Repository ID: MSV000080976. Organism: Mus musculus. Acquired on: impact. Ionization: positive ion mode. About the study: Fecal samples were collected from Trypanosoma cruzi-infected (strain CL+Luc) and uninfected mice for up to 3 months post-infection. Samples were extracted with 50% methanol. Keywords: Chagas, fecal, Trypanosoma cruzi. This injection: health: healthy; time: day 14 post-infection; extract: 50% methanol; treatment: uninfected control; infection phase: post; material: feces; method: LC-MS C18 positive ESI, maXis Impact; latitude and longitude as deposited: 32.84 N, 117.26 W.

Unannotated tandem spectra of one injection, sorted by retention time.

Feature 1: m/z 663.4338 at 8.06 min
663.434:100 661.464:4 634.426:1 627.419:1 607.365:2 549.331:1 491.287:2 447.299:2 433.246:2 389.258:2 375.200:2 313.203:2 186.127:2 175.136:4 157.109:2 131.075:1 117.095:5 115.080:1

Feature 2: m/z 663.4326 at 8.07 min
663.432:100 661.464:3 634.937:1 634.431:2 607.365:3 549.327:2 491.283:2 447.295:2 433.243:2 389.251:2 375.201:2 255.160:2 233.177:2 186.127:1 175.137:3 117.095:4 103.043:3 99.084:1

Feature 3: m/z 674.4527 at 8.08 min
672.436:24 671.916:35 671.422:100 670.927:40 652.394:21 651.396:41 593.345:20 535.305:34 477.268:47 419.234:22 233.179:42 177.114:20 175.136:35 117.095:67 115.078:19 103.042:37 99.085:26 87.047:19

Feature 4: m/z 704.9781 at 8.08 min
703.472:13 703.423:13 702.473:15 701.974:38 701.474:100 700.976:17 695.418:15 423.323:15 389.256:13 331.212:13 242.286:9 233.178:20 175.135:34 157.127:11 131.074:17 117.096:57 103.042:15 99.085:10

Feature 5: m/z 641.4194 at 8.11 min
641.418:100 639.409:2 621.388:2 612.916:3 612.417:4 605.411:2 581.722:4 581.379:3 563.337:2 545.375:2 505.299:2 447.255:2 389.255:3 389.225:2 175.136:4 131.073:2 117.095:6 117.057:2

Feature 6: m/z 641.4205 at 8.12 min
641.419:100 639.413:1 621.384:2 612.918:4 612.420:5 581.711:2 563.340:2 505.303:3 447.295:2 447.258:3 389.247:2 389.218:2 331.212:2 186.129:2 175.137:2 175.102:1 117.095:6 108.090:2

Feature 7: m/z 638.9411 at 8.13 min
635.741:24 635.415:28 621.380:31 612.916:36 612.411:48 563.330:29 505.303:29 447.289:28 447.261:38 389.249:22 389.216:34 233.179:28 186.128:26 175.137:41 157.106:23 117.094:100 117.060:26 99.084:23

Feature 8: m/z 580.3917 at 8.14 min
578.426:31 577.361:40 563.380:34 539.308:41 505.337:58 481.271:33 461.279:34 447.296:67 426.253:40 389.252:80 371.243:31 313.199:43 233.179:42 175.136:100 133.089:29 131.075:34 117.095:63 81.035:34

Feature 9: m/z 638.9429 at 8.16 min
635.935:28 635.431:33 621.380:30 613.427:23 612.916:57 612.416:67 563.343:36 545.371:24 505.301:36 447.303:31 447.259:59 389.253:37 389.219:34 233.177:26 175.135:47 117.094:100 117.059:51 115.080:25

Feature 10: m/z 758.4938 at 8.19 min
758.493:100 739.442:2 681.408:3 623.368:2 565.321:2 505.336:2 447.296:3 389.255:2 333.157:1 233.178:2 186.127:2 175.137:5 157.126:2 157.108:2 117.095:7 115.079:2 103.044:2 99.085:2

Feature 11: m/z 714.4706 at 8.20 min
714.468:100 709.431:2 651.393:2 593.353:3 535.312:2 477.269:2 447.300:2 419.226:2 389.256:3 361.186:2 313.204:2 306.280:2 233.179:2 186.128:2 175.137:6 157.127:2 157.108:2 117.096:6

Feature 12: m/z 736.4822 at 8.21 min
736.480:100 637.379:3 579.335:2 521.294:2 505.337:2 447.295:2 405.212:2 389.254:3 331.213:2 313.205:2 233.178:2 186.129:2 175.137:5 157.126:2 157.108:2 117.095:6 103.043:2 99.084:2

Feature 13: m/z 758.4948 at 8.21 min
758.495:100 739.451:3 681.408:3 565.320:2 449.239:2 447.295:3 391.193:2 389.256:2 313.203:2 233.176:2 186.128:2 175.138:4 158.079:2 157.107:3 133.091:3 117.095:7 103.044:3 81.034:2

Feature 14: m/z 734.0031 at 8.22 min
730.994:25 730.489:54 695.422:32 637.376:29 579.335:23 521.299:24 463.252:21 389.256:27 347.170:21 233.176:34 186.127:23 175.137:77 157.108:29 133.088:21 117.095:100 103.045:23 99.085:26 87.049:23

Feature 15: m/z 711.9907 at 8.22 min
709.447:38 708.459:33 651.400:29 593.353:26 535.308:25 477.272:33 447.291:27 419.228:33 389.258:41 331.209:21 233.176:23 205.110:22 186.128:19 175.137:72 157.108:39 117.095:100 115.078:27 103.043:51

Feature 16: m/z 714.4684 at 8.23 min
714.467:100 709.440:3 651.395:2 593.351:2 535.312:2 477.267:2 447.293:2 419.227:2 389.255:2 361.186:2 331.213:2 233.179:2 186.128:2 175.137:4 157.125:2 157.109:2 117.095:5 103.043:3

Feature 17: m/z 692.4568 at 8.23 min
692.452:100 689.774:2 665.418:2 663.452:2 607.367:3 549.329:2 505.339:2 491.283:2 447.295:3 433.244:2 389.253:2 375.202:2 331.212:2 233.179:3 186.128:2 175.137:3 133.089:3 117.095:8

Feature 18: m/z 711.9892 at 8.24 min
709.440:41 708.983:32 708.479:42 651.392:31 593.351:40 477.271:30 447.294:32 419.229:34 389.255:37 233.176:36 186.128:32 175.137:95 157.110:32 117.095:100 115.078:27 103.043:30 99.083:28 87.048:25

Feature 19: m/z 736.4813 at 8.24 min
736.479:100 695.419:2 637.377:3 579.342:3 505.334:2 447.296:3 405.211:2 389.256:3 313.202:3 233.178:3 186.128:4 175.137:6 157.123:2 157.109:3 117.094:7 115.078:2 103.044:2 87.048:2

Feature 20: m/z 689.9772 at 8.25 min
686.447:32 665.415:25 663.457:36 630.419:25 607.372:25 549.330:27 491.286:36 447.296:25 433.240:38 389.247:33 255.162:25 233.179:46 175.136:95 161.083:35 157.107:31 117.094:100 115.078:26 103.043:46

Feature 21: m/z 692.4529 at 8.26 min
692.453:100 665.410:2 663.452:2 607.365:2 549.324:2 505.336:2 491.283:3 447.294:2 433.242:2 389.251:2 375.201:1 233.178:2 186.127:3 175.136:4 157.127:2 157.106:2 117.095:4 103.043:2

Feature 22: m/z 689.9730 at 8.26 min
686.969:31 686.445:32 666.412:26 665.414:36 663.946:28 491.283:36 447.288:31 433.242:58 389.257:36 375.198:28 313.201:31 233.177:46 186.127:26 175.136:92 157.125:34 117.094:100 115.078:34 103.043:56

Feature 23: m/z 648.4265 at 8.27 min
648.425:100 646.423:8 646.085:15 645.752:26 645.699:5 645.417:35 613.414:9 612.918:23 612.415:40 586.387:7 505.334:6 403.231:6 177.116:7 175.137:6 133.089:7 131.075:6 117.094:12 89.063:5

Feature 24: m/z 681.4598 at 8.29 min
679.781:62 679.448:100 678.945:55 678.431:50 677.933:66 665.408:50 641.915:28 620.738:24 607.358:40 549.327:55 491.286:29 433.245:47 175.136:54 157.124:32 117.094:95 103.043:48 99.085:30 87.048:26

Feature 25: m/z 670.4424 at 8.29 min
670.439:100 667.485:3 667.401:2 621.382:2 563.349:2 505.329:3 447.297:3 389.252:2 389.220:3 371.243:2 233.177:3 175.136:5 157.126:3 157.104:3 117.094:8 115.079:3 99.084:2 87.047:2

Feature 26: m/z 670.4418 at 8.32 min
670.440:100 641.934:2 641.431:2 563.341:3 505.332:2 505.299:2 447.298:2 447.262:4 389.252:2 389.216:2 233.181:2 186.125:2 175.136:3 157.109:2 133.090:2 117.095:5 99.086:2 81.036:2

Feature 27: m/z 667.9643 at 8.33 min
665.765:39 665.434:80 665.099:94 664.769:81 641.944:34 641.437:55 563.347:27 505.304:31 447.295:31 447.260:42 389.248:36 389.220:36 233.177:30 175.137:73 157.127:29 117.095:100 117.059:33 115.078:26

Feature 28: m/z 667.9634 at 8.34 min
665.771:47 665.434:90 665.103:95 664.764:100 664.449:31 641.939:33 641.436:34 621.389:34 505.331:21 447.259:32 389.221:34 313.199:25 233.179:32 175.137:58 157.127:29 117.095:66 117.059:31 115.080:27

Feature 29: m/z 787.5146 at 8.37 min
787.513:100 739.448:4 681.409:3 623.362:3 565.320:2 449.237:3 447.286:3 391.197:2 389.253:3 313.202:2 233.178:3 186.129:3 175.137:6 157.127:2 157.106:2 117.095:6 115.080:2 99.085:2

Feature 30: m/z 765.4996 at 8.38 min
765.501:100 753.464:4 695.418:3 637.384:3 521.296:2 505.333:2 463.253:2 447.298:3 389.253:3 347.169:2 233.180:3 186.127:4 175.137:6 157.125:2 157.107:4 117.095:7 103.042:2 87.050:2

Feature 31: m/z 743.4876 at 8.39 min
743.487:100 709.431:3 651.397:3 593.350:2 535.310:3 505.332:2 447.293:3 419.226:2 389.254:4 361.185:2 313.199:2 233.176:3 186.129:2 175.136:5 157.108:3 117.095:7 115.078:2 99.084:3

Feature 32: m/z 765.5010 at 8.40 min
765.500:100 753.456:3 695.417:2 637.385:3 579.337:2 521.299:2 505.334:2 463.252:2 447.292:2 405.214:2 389.255:4 233.177:3 186.128:3 175.137:5 157.125:3 157.108:3 117.095:7 99.085:2

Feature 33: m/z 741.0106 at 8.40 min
737.495:47 709.434:26 593.356:26 535.311:26 447.293:39 419.226:34 389.253:34 361.185:22 233.178:42 186.129:40 175.136:82 157.123:32 157.109:29 147.069:24 117.095:100 108.090:25 103.043:23 99.084:27

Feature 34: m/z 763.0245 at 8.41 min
760.012:34 759.516:46 754.466:22 695.420:41 637.372:34 579.336:33 505.335:33 447.295:39 405.209:24 389.253:50 347.169:29 233.179:59 186.126:30 175.136:95 157.127:48 117.096:100 103.044:27 99.085:33

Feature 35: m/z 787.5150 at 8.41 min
787.513:100 739.438:4 681.402:5 623.363:4 507.274:3 505.337:4 447.293:4 389.252:4 331.213:3 313.201:3 233.178:4 186.127:5 175.136:8 157.125:3 117.095:10 115.080:3 103.043:4 99.084:3

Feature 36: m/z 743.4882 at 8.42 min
743.487:100 709.434:4 651.397:3 593.351:2 535.311:3 505.337:2 477.271:3 447.294:3 419.228:2 389.250:4 313.204:2 233.177:2 186.128:3 175.137:5 157.123:3 157.109:3 117.095:7 103.043:3

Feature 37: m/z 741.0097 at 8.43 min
737.493:37 709.440:42 651.391:33 593.352:28 477.264:24 447.297:23 419.226:31 389.252:40 361.188:20 233.180:47 186.129:25 175.137:76 157.125:32 157.108:34 117.095:100 103.044:34 99.085:29 87.049:21

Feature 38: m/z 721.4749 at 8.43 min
721.474:100 665.408:3 607.369:2 563.376:2 549.326:3 505.338:2 491.287:3 447.296:3 433.243:3 389.254:4 375.202:3 233.181:3 186.128:2 175.137:5 157.107:3 117.095:8 108.089:3 103.043:2

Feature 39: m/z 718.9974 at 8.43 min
715.470:42 665.408:58 607.371:35 505.334:31 491.289:48 447.296:38 389.252:40 375.199:35 331.215:35 233.178:60 186.128:37 175.136:97 161.084:42 157.127:45 117.095:100 115.079:46 103.043:54 99.084:44

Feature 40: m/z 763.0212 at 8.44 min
760.015:46 759.850:15 759.511:100 759.014:18 753.462:13 637.379:14 579.337:18 563.377:15 521.294:14 447.296:21 389.257:22 233.179:22 186.128:14 175.135:42 157.124:19 117.095:41 115.082:19 103.043:22

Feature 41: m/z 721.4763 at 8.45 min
721.475:100 665.404:2 607.365:3 549.327:2 505.337:2 491.284:2 447.292:3 433.248:2 389.251:3 375.204:2 313.202:2 186.129:2 175.137:4 161.084:2 157.109:2 117.095:6 115.078:2 103.043:5

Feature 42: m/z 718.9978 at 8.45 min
665.411:35 607.365:40 549.331:26 491.281:29 447.292:25 433.246:32 389.255:26 375.201:24 313.202:22 233.181:31 186.129:22 175.137:73 157.126:25 157.107:32 117.095:100 115.080:22 103.042:29 99.085:32

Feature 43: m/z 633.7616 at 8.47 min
621.421:57 564.378:32 563.382:62 505.337:78 503.328:34 448.294:38 447.293:87 390.255:31 389.255:89 371.244:41 331.213:63 313.201:40 233.179:60 175.136:68 133.089:60 117.096:100 115.080:46 99.086:37

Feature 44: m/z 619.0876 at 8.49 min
563.382:46 539.306:44 505.334:43 484.295:28 481.259:34 455.281:27 448.299:29 447.293:79 389.254:94 313.197:34 233.180:41 177.116:58 175.136:49 157.127:31 144.082:30 133.090:40 117.096:100 87.049:28

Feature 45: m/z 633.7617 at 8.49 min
631.413:20 630.402:29 621.417:43 583.328:18 563.377:45 505.339:45 448.284:23 447.293:88 389.254:85 331.211:20 313.202:37 233.175:26 177.115:22 175.138:73 133.088:19 117.095:100 115.080:33 99.084:29

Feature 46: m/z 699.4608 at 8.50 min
699.460:100 697.420:2 679.425:2 670.456:3 505.309:3 447.291:2 447.261:3 389.254:2 331.212:2 313.199:2 233.178:4 175.136:6 157.127:2 133.090:3 117.094:7 117.058:3 99.084:2 87.048:3

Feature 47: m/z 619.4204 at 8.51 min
616.049:33 597.349:33 563.377:58 539.302:50 505.341:60 481.263:39 447.295:85 389.250:67 371.243:42 331.213:42 313.200:38 233.177:62 177.114:41 175.137:90 133.089:54 117.095:100 115.080:45 89.065:30

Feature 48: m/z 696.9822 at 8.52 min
693.473:28 679.428:36 670.451:40 563.344:28 505.336:26 505.298:35 447.261:34 389.250:39 313.199:28 233.176:31 186.126:34 175.137:91 157.122:24 157.108:25 133.089:27 117.095:100 117.059:43 115.080:25

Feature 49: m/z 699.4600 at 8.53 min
699.460:100 679.427:2 670.953:2 670.458:4 621.387:2 563.346:3 505.303:2 447.292:2 447.260:3 389.252:3 389.213:3 331.211:2 313.201:2 233.178:2 175.137:5 175.100:2 117.095:5 117.059:3

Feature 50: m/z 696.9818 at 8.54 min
693.474:29 679.431:43 670.958:38 670.452:42 621.384:25 563.344:37 505.297:39 447.294:28 447.260:45 389.252:30 389.217:29 313.200:29 233.176:43 175.137:61 157.126:52 117.095:100 117.060:39 115.080:30

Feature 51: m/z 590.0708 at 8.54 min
587.045:29 567.334:53 563.374:69 505.331:46 448.295:42 447.293:94 393.210:52 389.251:100 371.238:42 331.210:44 313.203:43 233.180:24 177.115:25 175.134:49 133.091:30 117.095:82 115.077:35 99.084:29

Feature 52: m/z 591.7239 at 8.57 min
591.721:100 589.384:5 567.338:9 563.376:5 527.335:5 509.293:5 505.335:4 498.310:5 447.295:12 411.247:4 389.252:12 382.231:5 371.241:5 313.200:6 175.135:10 157.108:5 133.089:5 117.095:12

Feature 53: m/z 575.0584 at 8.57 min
572.373:29 571.695:29 563.374:32 523.305:29 505.330:80 476.301:31 465.266:28 447.292:92 407.225:34 390.252:29 389.252:100 371.235:31 349.183:33 331.211:34 313.203:43 175.136:57 133.089:38 117.094:91

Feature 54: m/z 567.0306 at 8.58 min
567.031:100 565.370:7 563.373:8 551.303:7 519.315:7 505.330:16 447.292:16 389.254:17 387.234:6 371.248:7 331.209:8 313.200:9 233.172:6 175.137:15 157.128:7 145.091:6 133.090:7 117.095:24

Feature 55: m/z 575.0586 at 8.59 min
573.433:27 573.387:24 572.376:25 563.379:47 523.313:23 505.335:79 447.296:71 418.253:35 390.264:29 389.250:97 349.184:54 331.210:35 313.203:36 233.179:33 175.138:47 157.128:23 133.091:25 117.095:100

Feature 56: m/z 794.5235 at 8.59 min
794.521:100 753.461:4 695.416:4 637.377:3 579.334:3 521.296:2 505.336:2 463.249:2 447.294:4 405.211:2 389.254:5 233.177:3 186.127:3 175.136:6 157.127:3 157.106:3 117.094:7 99.085:2

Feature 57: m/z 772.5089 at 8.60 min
772.507:100 767.474:3 709.434:3 651.396:3 593.352:2 535.309:2 477.270:3 447.296:4 419.225:3 389.253:3 186.128:4 175.138:6 157.126:3 157.108:3 117.095:7 115.079:3 103.043:3 99.084:3

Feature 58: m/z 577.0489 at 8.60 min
577.047:100 575.411:4 575.048:5 574.366:4 564.390:4 563.375:6 506.339:5 505.332:13 447.290:19 418.258:4 390.250:4 389.250:11 331.208:9 313.200:9 175.138:5 133.089:8 117.095:17 87.048:5

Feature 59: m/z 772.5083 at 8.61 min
772.508:100 767.478:3 709.440:3 651.387:3 593.353:3 477.266:2 447.294:3 389.253:4 313.203:3 233.178:3 186.127:3 175.136:5 157.123:3 157.110:3 117.095:6 115.080:3 103.043:2 99.084:3

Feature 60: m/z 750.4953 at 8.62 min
750.494:100 748.489:4 748.153:8 747.822:7 747.484:10 723.450:3 665.408:2 505.335:3 491.286:2 447.293:4 433.240:4 389.253:4 375.197:2 233.179:4 186.129:3 175.136:6 157.108:3 117.094:6

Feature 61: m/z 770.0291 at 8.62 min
767.488:33 766.521:38 709.432:31 651.394:26 593.357:35 563.380:26 535.309:28 505.335:25 477.270:25 447.292:37 389.255:45 313.200:25 233.179:44 186.127:34 175.137:88 157.126:35 117.096:100 99.082:29

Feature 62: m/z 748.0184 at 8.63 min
745.513:69 745.182:100 744.847:57 744.492:41 723.449:28 665.409:27 607.369:33 549.322:31 505.334:26 491.286:26 447.297:45 433.244:29 389.251:43 233.179:42 175.136:70 157.126:30 117.095:95 99.085:32

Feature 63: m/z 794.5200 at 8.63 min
794.521:100 753.463:3 695.421:5 637.379:3 579.340:3 505.337:4 447.293:5 389.254:5 347.172:3 233.177:7 186.128:5 175.135:8 157.126:4 157.107:4 117.095:12 115.078:4 103.043:3 99.083:3

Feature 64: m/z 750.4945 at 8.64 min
750.495:100 748.489:3 748.154:7 747.818:8 747.485:8 665.408:3 607.366:3 505.336:3 491.281:3 447.296:4 433.245:3 389.252:4 233.175:3 186.127:3 175.137:5 157.107:3 117.095:6 103.044:3

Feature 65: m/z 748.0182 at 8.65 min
745.847:36 745.518:73 745.180:100 744.847:92 744.501:35 665.411:41 607.367:33 505.338:40 491.286:35 447.294:43 389.251:53 233.178:59 186.129:41 175.137:88 157.126:62 117.095:81 103.044:39 99.084:38

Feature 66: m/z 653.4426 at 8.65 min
651.418:37 650.433:43 650.085:47 641.376:41 563.372:55 505.336:79 477.292:40 447.292:61 429.287:32 389.250:63 313.203:31 233.178:40 177.117:45 175.138:79 133.089:63 117.095:100 115.079:54 87.049:55

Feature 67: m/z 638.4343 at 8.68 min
635.408:35 563.378:38 539.305:26 505.335:49 455.273:26 447.293:57 389.256:61 371.242:27 331.213:29 233.179:24 177.118:29 175.137:69 166.095:26 157.126:26 133.090:53 117.095:100 115.079:24 89.065:24

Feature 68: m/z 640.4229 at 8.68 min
640.420:100 638.720:11 638.388:6 637.405:6 621.421:5 600.378:5 597.349:7 505.337:9 447.294:10 389.252:10 371.246:5 331.213:4 313.202:5 233.179:4 175.135:8 157.126:5 133.090:8 117.095:12

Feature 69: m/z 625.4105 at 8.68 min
625.409:100 623.727:5 623.391:5 623.055:6 622.724:5 621.423:7 563.381:5 505.335:8 495.277:4 491.304:4 447.295:11 389.252:10 233.178:5 175.137:10 157.109:4 133.090:8 117.095:10 89.065:6

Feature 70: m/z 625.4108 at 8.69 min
625.409:100 623.392:5 623.049:6 621.422:7 611.362:9 563.380:7 553.321:5 505.334:11 447.294:11 437.238:6 433.267:6 389.252:9 371.241:5 331.209:6 313.200:6 175.135:12 133.090:8 117.095:13

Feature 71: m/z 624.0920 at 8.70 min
622.029:51 621.415:39 621.381:24 621.063:33 620.733:21 611.356:20 563.371:18 553.321:20 505.336:43 447.293:60 437.238:38 389.255:58 331.208:32 313.201:22 233.179:20 175.136:51 133.090:34 117.095:100

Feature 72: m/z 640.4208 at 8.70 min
640.420:100 638.718:8 638.383:11 637.681:5 637.394:6 597.343:8 563.371:7 513.321:4 505.337:6 447.297:10 389.251:13 313.204:6 175.136:6 166.094:5 157.123:5 144.081:4 133.090:5 117.094:16

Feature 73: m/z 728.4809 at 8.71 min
728.481:100 704.129:2 679.421:3 621.381:3 563.343:3 505.337:3 505.295:3 447.293:3 447.259:4 389.251:4 389.218:2 331.214:2 233.177:4 186.126:2 175.136:5 117.094:6 117.060:2 99.085:3

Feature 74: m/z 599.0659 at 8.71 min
597.385:13 597.058:31 596.724:48 596.392:84 596.057:100 563.376:12 537.306:5 505.333:10 447.297:15 421.205:5 390.253:5 389.253:14 363.161:10 313.201:5 175.136:17 157.125:7 133.090:9 117.095:11
